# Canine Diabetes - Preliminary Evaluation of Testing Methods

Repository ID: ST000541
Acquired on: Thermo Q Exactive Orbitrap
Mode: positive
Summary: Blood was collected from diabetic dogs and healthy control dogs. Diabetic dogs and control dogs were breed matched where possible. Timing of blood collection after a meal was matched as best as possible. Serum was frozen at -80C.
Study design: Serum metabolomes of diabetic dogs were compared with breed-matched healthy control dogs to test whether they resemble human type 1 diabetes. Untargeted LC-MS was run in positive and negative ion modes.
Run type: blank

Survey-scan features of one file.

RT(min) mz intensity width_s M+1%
16.13 81.5203 1.8e5 2 -
16.13 422.2878 8.9e4 3 -
16.14 127.1114 3.6e5 3 -
16.14 406.7479 8.9e4 3 -
16.14 109.5155 8.3e4 1 -
16.15 89.5067 4.4e5 1 -
16.15 85.0759 2.2e5 1 -
16.15 110.9905 2.5e5 7 -
16.15 111.9876 1.0e5 6 -
16.15 419.2560 6.6e4 2 -
16.16 433.2561 7.0e4 1 -
16.16 92.0062 1.1e5 2 -
16.16 138.5409 8.8e4 2 -
16.16 133.0756 7.2e4 1 -
16.16 89.5065 4.7e5 4 -
16.16 111.0506 2.8e5 6 -
16.16 70.9910 1.9e5 2 -
16.16 121.0508 8.0e4 5 -
16.17 84.0575 1.0e5 2 -
16.17 81.5203 2.0e5 3 -
16.18 113.0705 2.2e5 2 -
16.18 126.1025 8.9e4 1 -
16.18 92.5031 3.3e5 4 -
16.18 101.5085 1.3e5 53 -
16.18 128.1180 1.3e5 1 -
16.18 87.0552 1.0e5 1 -
16.18 91.0083 3.6e5 3 -
16.19 84.0575 1.1e5 1 -
16.20 140.9954 2.9e5 226 -
16.21 91.0079 3.1e5 1 -
16.21 103.0864 2.0e5 1 -
16.21 81.5203 2.2e5 1 -
16.22 820.5798 2.3e5 46 -
16.22 70.9910 1.8e5 2 -
16.22 125.5294 6.7e4 3 -
16.23 797.5850 3.9e5 78 -
16.23 91.0083 3.4e5 2 -
16.23 84.0575 1.2e5 4 -
16.23 111.9856 1.1e5 5 -
16.23 817.5898 7.6e4 5 -
16.23 113.0705 3.6e5 1 -
16.23 140.0816 1.8e5 1 -
16.23 128.1180 1.4e5 2 -
16.23 78.9987 1.0e5 9 -
16.23 89.5066 4.5e5 4 -
16.24 818.6068 2.8e5 54 -
16.24 93.5030 9.1e4 5 -
16.24 92.0062 1.1e5 4 -
16.25 92.5031 2.9e5 5 -
16.25 70.9909 1.9e5 4 -
16.25 87.0915 1.3e5 1 -
16.25 744.5484 9.7e4 29 -
16.25 91.0083 3.2e5 2 -
16.26 111.0505 2.6e5 3 -
16.26 112.0487 1.1e5 3 -
16.26 83.0801 6.5e4 3 -
16.26 828.5491 1.9e5 25 61
16.26 819.6111 1.5e5 50 -
16.26 419.2561 7.1e4 3 -
16.27 121.0151 6.8e4 4 -
16.27 84.0575 9.1e4 2 -
16.27 92.0062 1.1e5 5 -
16.27 109.5155 9.4e4 2 -
16.27 184.0730 9.2e4 59 -
16.28 113.0705 2.1e5 1 -
16.28 81.5203 1.8e5 1 -
16.28 823.6003 7.0e4 4 -
16.28 110.9888 3.0e5 7 -
16.28 391.2832 6.8e4 5 25
16.28 83.0398 6.7e4 7 -
16.29 112.0493 1.1e5 2 -
16.30 111.1423 1.0e5 3 -
16.30 111.0514 2.5e5 2 -
16.30 70.9910 2.0e5 2 -
16.30 425.2453 1.1e5 9 -
16.31 84.0575 1.1e5 1 -
16.31 110.8972 9.1e4 2 -
16.31 789.6079 7.1e4 7 -
16.31 423.2503 2.9e5 10 -
16.31 93.5029 7.1e4 1 -
16.31 122.0710 2.6e5 1 -
16.31 816.5852 1.3e5 18 -
16.31 149.0819 1.1e5 3 -
16.31 163.0974 9.5e4 2 -
16.31 144.1129 8.3e4 3 -
16.32 89.5065 4.3e5 3 -
16.32 99.0552 3.9e5 1 -
16.32 128.1180 3.3e5 1 -
16.32 110.9888 2.8e5 2 -
16.32 140.0816 2.8e5 1 -
16.32 81.0447 2.6e5 2 -
16.32 126.1024 2.5e5 1 -
16.32 103.0864 2.5e5 1 -
16.32 111.0913 2.4e5 3 -
16.32 87.0916 1.9e5 1 -
16.32 87.0552 1.4e5 2 -
16.32 112.0865 1.4e5 1 -
16.32 108.0683 1.2e5 1 -
16.32 128.0818 1.1e5 1 -
16.32 153.1133 1.1e5 1 -
16.32 111.9870 1.1e5 3 -
16.32 101.0344 1.1e5 1 -
16.32 123.0791 9.7e4 1 -
16.32 98.0711 9.5e4 5 -
16.32 151.0974 9.4e4 2 -
16.32 115.0862 8.8e4 1 -
16.32 115.0502 8.3e4 1 -
16.32 142.0974 7.7e4 1 -
16.32 111.1442 6.9e4 1 -
16.32 156.0763 6.7e4 1 -
16.32 83.0403 6.6e4 2 -
16.32 89.0080 3.9e5 10 -
16.33 114.5180 8.8e4 10 -
16.33 108.0226 7.3e4 3 -
16.33 92.0061 1.1e5 2 -
16.33 424.2540 8.0e4 7 -
16.33 78.9987 7.6e4 3 -
16.34 110.9909 2.1e5 2 -
16.34 112.0491 1.1e5 4 -
16.34 821.5803 1.1e5 21 -
16.34 91.0084 3.7e5 4 -
16.35 92.5031 3.0e5 4 -
16.35 111.0509 2.7e5 4 -
16.35 731.6039 1.4e5 40 -
16.35 83.0798 6.6e4 9 -
16.36 109.5155 1.0e5 3 -
16.36 89.0080 4.2e5 3 -
16.37 103.0864 1.5e5 1 -
16.37 87.0915 7.1e4 2 -
16.37 113.0705 3.4e5 1 -
16.37 128.1180 2.2e5 1 -
16.37 126.1025 1.7e5 1 -
16.37 140.0816 1.5e5 2 -
16.37 123.0794 1.1e5 1 -
16.37 112.0865 1.0e5 1 -
16.37 163.0975 8.2e4 1 -
16.37 108.0683 6.8e4 1 -
16.37 115.0863 6.8e4 1 -
16.38 81.5204 2.2e5 3 -
16.38 398.7608 6.6e4 2 -
16.38 90.5043 4.5e5 234 -
16.39 70.9910 1.9e5 8 -
16.39 821.5773 1.0e5 2 -
16.40 90.5258 2.6e5 23 -
16.40 111.1426 8.6e4 2 -
16.40 84.0575 1.2e5 8 -
16.40 92.0062 1.1e5 4 -
16.41 89.0080 3.7e5 2 -
16.41 113.5181 3.5e5 30 -
16.41 81.5204 2.0e5 7 -
16.41 798.5915 1.4e5 70 -
16.41 114.5179 8.8e4 5 -
16.41 478.3288 1.1e5 12 -
16.42 445.3340 1.1e5 19 23
16.42 103.0863 8.6e4 1 -
16.43 820.5856 2.3e5 24 49
16.43 78.9987 9.0e4 18 -
16.44 91.0083 3.6e5 3 -
16.44 89.5065 4.6e5 2 -
16.44 92.0063 1.4e5 5 -
16.44 434.7619 8.7e4 9 -
16.45 91.0081 3.2e5 1 -
16.45 357.3006 6.9e4 2 -
16.45 112.0865 1.1e5 3 -
16.45 109.5155 9.6e4 4 -
16.46 70.9909 1.9e5 2 -
16.46 769.5979 4.1e5 34 -
16.46 89.0081 3.5e5 6 -
16.46 110.9887 2.7e5 8 -
16.46 408.2487 2.6e5 41 -
16.46 84.0575 1.2e5 7 -
16.46 111.9864 1.0e5 12 -
16.46 153.1133 7.3e4 4 -
16.46 81.0447 2.5e5 4 -
16.46 337.1660 1.3e5 24 -
16.46 821.5768 1.3e5 3 -
16.46 93.5030 9.7e4 6 -
16.46 83.0398 6.7e4 8 -
16.47 114.5180 6.7e4 3 -
16.47 113.0705 4.8e5 2 -
16.47 128.1180 2.3e5 2 -
16.47 140.0815 2.0e5 1 -
16.47 126.1025 1.6e5 1 -
16.47 103.0863 1.5e5 1 -
16.47 87.0552 1.2e5 6 -
16.47 128.0817 1.1e5 2 -
16.47 101.0344 8.9e4 1 -
16.47 138.0658 7.1e4 1 -
16.47 108.0682 6.7e4 2 -
16.47 98.0711 8.5e4 13 -
16.47 92.0040 6.6e4 1 -
16.48 91.0083 3.3e5 3 -
16.49 426.2669 6.8e4 2 -
16.49 121.0151 6.6e4 3 -
16.49 821.5863 1.0e5 3 -
16.49 422.7568 8.8e4 2 -
16.49 111.1427 7.6e4 1 -
16.50 110.0231 2.1e5 9 -
16.50 81.0447 2.2e5 2 -
16.50 163.0976 9.7e4 1 -
